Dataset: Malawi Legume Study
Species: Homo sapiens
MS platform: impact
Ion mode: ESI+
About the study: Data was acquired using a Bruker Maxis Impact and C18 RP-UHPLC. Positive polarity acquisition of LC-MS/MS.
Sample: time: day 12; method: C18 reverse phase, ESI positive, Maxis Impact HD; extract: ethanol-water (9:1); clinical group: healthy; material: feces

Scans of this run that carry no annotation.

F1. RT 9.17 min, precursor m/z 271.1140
strong (>30%): 148.088 152.010 175.127 184.894 230.143 231.128 231.149
medium (5-30%): 97.067 124.083 134.999 170.157 211.113 243.128 252.202

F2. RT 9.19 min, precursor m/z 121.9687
strong (>30%): 121.965
medium (5-30%): 107.061

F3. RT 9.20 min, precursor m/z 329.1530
strong (>30%): 90.978 329.157
medium (5-30%): 87.978 117.058 137.055 158.958 165.118 190.004 190.970 193.989 259.066 261.078 327.143 327.209

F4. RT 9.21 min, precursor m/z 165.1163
strong (>30%): 124.087 165.116
medium (5-30%): 83.056 125.085 148.088
weak (<5%): 84.043

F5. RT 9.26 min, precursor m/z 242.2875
strong (>30%): 242.285
medium (5-30%): 85.077 100.112 135.990 146.084 148.093 161.082 172.080 175.950 213.979 221.012 232.025
weak (<5%): 175.118 184.888

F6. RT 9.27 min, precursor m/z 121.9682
strong (>30%): 121.966 122.097
medium (5-30%): 122.022 122.069

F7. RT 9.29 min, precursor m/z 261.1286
strong (>30%): 87.977 90.976 91.977 126.032 127.029 149.099 159.003 199.150 219.103 259.109
medium (5-30%): 169.074 176.086

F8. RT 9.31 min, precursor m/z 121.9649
strong (>30%): 121.968 122.072 122.096
medium (5-30%): 120.942 120.985 121.034 121.062

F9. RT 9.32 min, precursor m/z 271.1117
strong (>30%): 96.094 148.090 230.115 230.141 231.128 231.149 252.065 271.113
medium (5-30%): 83.009 149.094 161.110 219.101 236.814 254.252

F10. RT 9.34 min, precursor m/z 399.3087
strong (>30%): 399.306
medium (5-30%): 90.978 139.043 190.901 191.006 209.077 211.107 284.816 309.082 339.128 353.227 381.005
weak (<5%): 85.101 284.843

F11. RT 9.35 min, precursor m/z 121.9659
strong (>30%): 121.966
medium (5-30%): 82.067 83.059 93.961 95.059

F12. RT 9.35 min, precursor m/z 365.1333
strong (>30%): 365.137
medium (5-30%): 80.948 90.976 158.963 184.888 226.952 231.033 252.883 259.973 263.052 277.164 307.237 346.161 363.253

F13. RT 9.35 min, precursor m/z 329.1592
strong (>30%): 90.977 329.161
medium (5-30%): 124.079 149.063 158.966 165.111 166.100 179.069 186.996 195.090 207.132 270.252 283.159 327.388

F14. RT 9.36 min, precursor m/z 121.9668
strong (>30%): 121.965
medium (5-30%): 106.066

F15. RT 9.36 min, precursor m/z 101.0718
strong (>30%): 101.071
medium (5-30%): 83.085

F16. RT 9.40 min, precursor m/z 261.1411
strong (>30%): 90.978 111.044 126.024 138.106 158.963 175.104 179.112
medium (5-30%): 108.988 125.938 139.097 177.116 213.985 217.106 225.133

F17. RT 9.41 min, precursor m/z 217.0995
strong (>30%): 80.946 82.942 90.975 133.040 174.064
medium (5-30%): 90.952 134.069 147.087 148.934 148.983 170.076 175.116 199.030

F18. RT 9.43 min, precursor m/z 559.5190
strong (>30%): 559.516
medium (5-30%): 87.044 99.052 135.083 158.966 203.131 216.928 226.949 320.966 515.327 516.331 552.389 557.288 557.380

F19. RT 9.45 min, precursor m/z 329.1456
strong (>30%): 90.975 137.059 147.069 158.964 163.073 164.085 183.067 207.119 283.159 289.146 291.186 293.212 312.165 327.163

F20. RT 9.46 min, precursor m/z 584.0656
strong (>30%): 195.971 399.944 581.291 582.371
medium (5-30%): 226.953 235.967 263.958 264.172 309.226 331.948 421.916 494.897 581.135 582.317

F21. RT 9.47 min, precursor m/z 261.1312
strong (>30%): 261.132
medium (5-30%): 90.978 126.028 134.065 137.083 137.097 201.110 203.036 217.060 220.140 221.170
weak (<5%): 148.113 158.963 243.028

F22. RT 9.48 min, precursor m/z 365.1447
strong (>30%): 90.975 158.965 226.953
medium (5-30%): 81.033 108.986 123.040 129.077 182.090 205.122 240.115 252.878 306.116 329.931 363.180

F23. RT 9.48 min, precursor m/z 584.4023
strong (>30%): 582.370
medium (5-30%): 235.966 263.968 283.255 287.133 297.282 368.951 399.935 446.921 535.921 549.706 581.327 582.502 582.851

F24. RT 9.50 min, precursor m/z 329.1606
strong (>30%): 329.159
medium (5-30%): 90.977 124.087 158.967 165.116 183.063 197.093 207.129 209.136 253.097 254.160 255.123 327.137 327.174

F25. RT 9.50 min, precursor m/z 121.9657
strong (>30%): 121.967
medium (5-30%): 96.070 106.066

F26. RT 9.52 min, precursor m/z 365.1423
strong (>30%): 365.142
medium (5-30%): 90.975 147.081 158.962 181.078 184.896 213.979 226.945 253.980 263.086 295.147 295.937 324.198 363.234

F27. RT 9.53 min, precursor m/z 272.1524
strong (>30%): 230.138 272.154
medium (5-30%): 148.087 151.019 184.228 197.065 206.066 213.135 219.134 231.126 237.111 254.232 268.238 270.139

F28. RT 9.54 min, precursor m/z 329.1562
strong (>30%): 90.977 329.159
medium (5-30%): 93.031 137.059 148.012 165.113 174.043 190.900 207.126 253.143 272.146 294.247 327.139 327.181

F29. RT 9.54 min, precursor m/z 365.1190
strong (>30%): 90.976 158.963 170.030 226.952
medium (5-30%): 82.946 90.957 123.040 162.997 179.071 180.143 191.068 227.955 233.852 257.233

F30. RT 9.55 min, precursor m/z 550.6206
strong (>30%): 90.976 133.088 138.068 158.960 170.033 226.949 235.014 236.099 269.123 285.024 298.346 346.244 414.980 480.987

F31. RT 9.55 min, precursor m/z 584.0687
strong (>30%): 101.073 158.965 195.970 226.953 263.962 467.923 582.366 584.069
medium (5-30%): 153.092 184.890 233.030 422.930 475.276 581.405

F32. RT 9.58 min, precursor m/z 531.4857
strong (>30%): 531.486
medium (5-30%): 90.976 158.965 162.997 226.951
weak (<5%): 87.978 147.015 227.960 256.274 368.956 399.937 436.944 445.331 493.991

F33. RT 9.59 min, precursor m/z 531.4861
strong (>30%): 531.486
medium (5-30%): 226.953
weak (<5%): 90.973 166.111 184.892 190.020 259.002 272.156 294.935 295.898 331.198 469.815 529.339 529.536

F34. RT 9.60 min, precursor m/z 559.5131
strong (>30%): 101.070 113.137 158.965 190.023 216.926 226.964 235.036 238.016 408.264 490.344 515.299 515.322 552.734 557.440

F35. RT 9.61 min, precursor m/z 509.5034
strong (>30%): 253.262 254.250 282.282 509.510
medium (5-30%): 226.222 255.253 281.301 283.266 295.894 300.313 467.364 486.849 491.484 507.335

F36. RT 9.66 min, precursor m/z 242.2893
strong (>30%): 85.098 90.976 107.966 139.088 169.104 185.111 195.978 201.102 240.206

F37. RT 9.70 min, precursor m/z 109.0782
strong (>30%): 109.076
medium (5-30%): 108.065 108.078
weak (<5%): 108.045

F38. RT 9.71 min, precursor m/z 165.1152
strong (>30%): 124.086 165.112
medium (5-30%): 83.058 107.060 125.077 148.092

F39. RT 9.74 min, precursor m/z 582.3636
strong (>30%): 582.369
medium (5-30%): 87.043 157.124 195.972 235.162 263.958 303.951 331.941 379.016 399.927 447.901 579.325 579.371 579.915

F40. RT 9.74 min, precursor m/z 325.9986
strong (>30%): 90.977 158.966
medium (5-30%): 101.069 120.986 123.046 147.017 147.095 148.016 169.036 181.083 197.080 197.113 209.084 259.000

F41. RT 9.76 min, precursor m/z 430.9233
strong (>30%): 226.952 428.309 429.277
medium (5-30%): 90.978 115.039 117.999 158.961 175.040 216.934 225.070 235.968 244.969 337.167 415.261

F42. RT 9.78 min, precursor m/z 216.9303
strong (>30%): 80.946 90.974
medium (5-30%): 82.943 134.068 149.107 157.024 160.089 176.125 189.117 202.169 215.159

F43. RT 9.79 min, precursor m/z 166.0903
strong (>30%): 124.086
medium (5-30%): 125.078
weak (<5%): 148.090

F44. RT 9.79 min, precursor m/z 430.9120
strong (>30%): 90.977 158.962 226.954 429.279
medium (5-30%): 135.003 173.096 184.977 221.067 255.118 267.977 295.895 366.055 428.313 429.384

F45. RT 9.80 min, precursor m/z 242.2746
strong (>30%): 86.058 107.968 125.976 139.121 154.920 173.990 176.061 200.092 203.130 211.109 213.976 216.128

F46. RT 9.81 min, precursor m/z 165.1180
strong (>30%): 124.088
medium (5-30%): 83.058 84.043 125.090 136.085 148.089 149.078
weak (<5%): 84.080 97.080 111.088 125.070

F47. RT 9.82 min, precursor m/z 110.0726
strong (>30%): 110.071
medium (5-30%): 82.074 97.009

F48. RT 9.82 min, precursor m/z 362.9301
strong (>30%): 90.976 158.964 226.952
medium (5-30%): 87.978 107.971 132.992 148.009 186.895 194.080 226.899 228.960 249.176 297.069 361.287

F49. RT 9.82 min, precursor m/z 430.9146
strong (>30%): 90.977 158.964 226.952 429.285
medium (5-30%): 80.947 154.972 192.911 197.127 261.027 297.217 311.294 343.220 359.102 428.310

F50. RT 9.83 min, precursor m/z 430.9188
strong (>30%): 226.951 429.285
medium (5-30%): 90.974 147.014 158.963 229.952 362.926 428.306
weak (<5%): 162.997

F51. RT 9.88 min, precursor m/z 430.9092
strong (>30%): 158.966 226.952 429.282
medium (5-30%): 90.978 148.015 198.072 234.019 235.958 268.998 287.227 356.176 362.944 428.296 429.319

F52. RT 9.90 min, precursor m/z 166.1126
strong (>30%): 124.088
medium (5-30%): 84.045 107.061 108.062 125.083 148.086

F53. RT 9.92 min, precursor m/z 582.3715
strong (>30%): 263.963 331.941 399.934 582.368
medium (5-30%): 144.079 195.972 223.098 226.955 343.227 401.954 416.958 467.894 467.918 579.889

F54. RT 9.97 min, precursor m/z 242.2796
strong (>30%): 85.108 97.102 100.125 106.948 107.967 135.089 172.994 175.020 175.954 202.107

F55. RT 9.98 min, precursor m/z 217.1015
strong (>30%): 80.947 90.977
medium (5-30%): 82.945 136.053 158.101 173.057 173.104 176.111 215.138

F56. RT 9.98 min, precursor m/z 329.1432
strong (>30%): 90.976 158.961
medium (5-30%): 124.086 125.018 137.060 190.970 191.013 198.116 263.951 283.148 290.154 327.149 327.185 327.216

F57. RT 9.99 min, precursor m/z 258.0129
strong (>30%): 90.976 190.021
medium (5-30%): 87.976 104.009 105.001 110.066 122.987 147.014 148.009 172.996 186.110 187.051 189.022 198.992

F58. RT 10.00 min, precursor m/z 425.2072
strong (>30%): 123.045 147.013 157.088 158.964 163.064 187.018 190.022 191.026 216.001 218.916 223.118 255.129 354.979 423.205

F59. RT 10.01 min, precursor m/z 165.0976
strong (>30%): 124.085
medium (5-30%): 81.041 83.059 85.040 96.066 100.075 107.060 120.986 123.078 125.080 148.086
weak (<5%): 150.107

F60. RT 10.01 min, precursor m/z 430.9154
strong (>30%): 90.976 158.966 226.953
medium (5-30%): 120.105 215.896 216.929 228.961 252.877 275.165 342.151 365.151 415.233 428.244 429.289

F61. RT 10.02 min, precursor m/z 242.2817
strong (>30%): 90.983 105.003 158.968 173.988 186.100 195.972 201.081 213.981 220.988
medium (5-30%): 107.970 152.963 199.111

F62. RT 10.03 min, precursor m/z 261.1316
strong (>30%): 261.133
medium (5-30%): 90.960 90.976 126.028
weak (<5%): 91.972 166.032 177.106 189.115 199.087 203.081 204.104

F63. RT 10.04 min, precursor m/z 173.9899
strong (>30%): 91.054 105.005 118.090 130.056 172.046 173.989

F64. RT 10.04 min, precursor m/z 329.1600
strong (>30%): 90.975 329.159
medium (5-30%): 87.980 105.004 124.089 137.058 158.969 191.019 192.078 195.971 207.121 255.122 283.153 327.181

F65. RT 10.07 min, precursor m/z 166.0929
strong (>30%): 124.087
medium (5-30%): 125.072 148.090
weak (<5%): 84.044 107.062

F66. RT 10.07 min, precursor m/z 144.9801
strong (>30%): 121.967
medium (5-30%): 131.962 144.982

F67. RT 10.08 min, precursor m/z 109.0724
strong (>30%): 80.941 93.044

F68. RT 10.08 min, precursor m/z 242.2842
strong (>30%): 86.991 107.965 109.019 119.059 124.088 125.982 151.109 151.894 152.065 154.967 158.968 174.926 195.977 213.982

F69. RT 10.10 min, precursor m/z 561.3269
strong (>30%): 559.376 559.510 561.326
medium (5-30%): 90.975 109.105 117.079 122.983 226.953 351.169 356.291 415.241 476.434 515.315 516.322

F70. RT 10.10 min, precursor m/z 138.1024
strong (>30%): 137.107 138.103
medium (5-30%): 137.075

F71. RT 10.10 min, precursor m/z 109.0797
strong (>30%): 109.076
medium (5-30%): 83.061
weak (<5%): 84.064 98.952

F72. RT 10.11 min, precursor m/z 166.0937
strong (>30%): 124.087
medium (5-30%): 83.059 123.090 125.074 148.087

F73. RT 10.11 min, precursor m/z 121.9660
strong (>30%): 121.966
medium (5-30%): 95.061
weak (<5%): 105.030

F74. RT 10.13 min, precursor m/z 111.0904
strong (>30%): 111.091
medium (5-30%): 97.010

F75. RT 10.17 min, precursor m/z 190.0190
strong (>30%): 87.977 104.007
medium (5-30%): 105.002 107.061 122.021 124.961 130.011 132.041 147.015 147.088 148.086 149.106 160.099 174.058

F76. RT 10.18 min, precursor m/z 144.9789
strong (>30%): 121.966
medium (5-30%): 131.961 144.982
weak (<5%): 123.966

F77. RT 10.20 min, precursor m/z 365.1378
strong (>30%): 90.976 158.964 226.955 365.134
medium (5-30%): 137.049 170.029 220.969 233.087 259.094 295.016 305.149 363.155 363.191 363.299

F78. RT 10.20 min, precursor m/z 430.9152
strong (>30%): 90.978 226.954
medium (5-30%): 158.966 226.021 229.007 241.040 317.134 362.925 373.173 428.307 429.224 429.254 429.285 429.323

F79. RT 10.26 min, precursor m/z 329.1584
strong (>30%): 329.158
medium (5-30%): 90.976 149.060 158.963 190.969 207.126 284.032 299.078 327.212
weak (<5%): 176.082 244.022 262.120 283.147 327.133

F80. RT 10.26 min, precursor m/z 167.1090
strong (>30%): 124.087
medium (5-30%): 125.086 151.012
weak (<5%): 85.042

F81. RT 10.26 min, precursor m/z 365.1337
strong (>30%): 90.977 158.964 226.951 365.135
medium (5-30%): 82.948 105.032 159.968 160.965 211.055 237.110 295.096 296.946 298.967 363.297

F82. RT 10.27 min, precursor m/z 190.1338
strong (>30%): 87.977 104.007 105.006
medium (5-30%): 84.042 103.970 105.989 121.980 122.019 130.008 133.995 147.014 172.100 172.119 190.132

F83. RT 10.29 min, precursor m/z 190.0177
strong (>30%): 87.976 104.008
medium (5-30%): 105.002 107.059 122.017 130.027 133.059 147.015 147.052 147.936 148.010 162.090 171.096 172.089

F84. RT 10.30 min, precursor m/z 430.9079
strong (>30%): 90.976 158.963 226.953 428.309 429.282
medium (5-30%): 101.100 216.898 263.924 279.122 295.149 295.890 296.156 375.217 429.325

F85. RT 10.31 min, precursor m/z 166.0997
strong (>30%): 124.087 166.098
medium (5-30%): 84.043 107.064 125.081
weak (<5%): 149.088

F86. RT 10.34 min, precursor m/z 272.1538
strong (>30%): 230.139 270.283 272.152
medium (5-30%): 122.981 132.982 135.003 136.047 149.068 150.073 186.094 189.118 231.141 254.246 257.150

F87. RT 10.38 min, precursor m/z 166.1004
strong (>30%): 124.088 166.097
medium (5-30%): 84.043 125.085
weak (<5%): 107.059

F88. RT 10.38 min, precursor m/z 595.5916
strong (>30%): 368.958 504.930
medium (5-30%): 90.978 158.958 195.970 226.954 263.959 300.946 331.952 369.962 399.948 408.938 436.932 504.874

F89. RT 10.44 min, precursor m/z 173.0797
strong (>30%): 130.061 173.077
medium (5-30%): 107.968 113.067 128.107 130.043 158.094

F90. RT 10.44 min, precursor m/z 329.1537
strong (>30%): 329.158
medium (5-30%): 83.010 90.976 106.009 131.011 191.016 197.087 203.049 207.123 209.121 255.120 281.000
weak (<5%): 288.099 327.151

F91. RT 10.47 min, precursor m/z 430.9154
strong (>30%): 158.964 226.953 429.277
medium (5-30%): 90.978 226.859 227.955 235.024 235.968 255.234 413.665 429.314
weak (<5%): 82.943 365.314 375.237
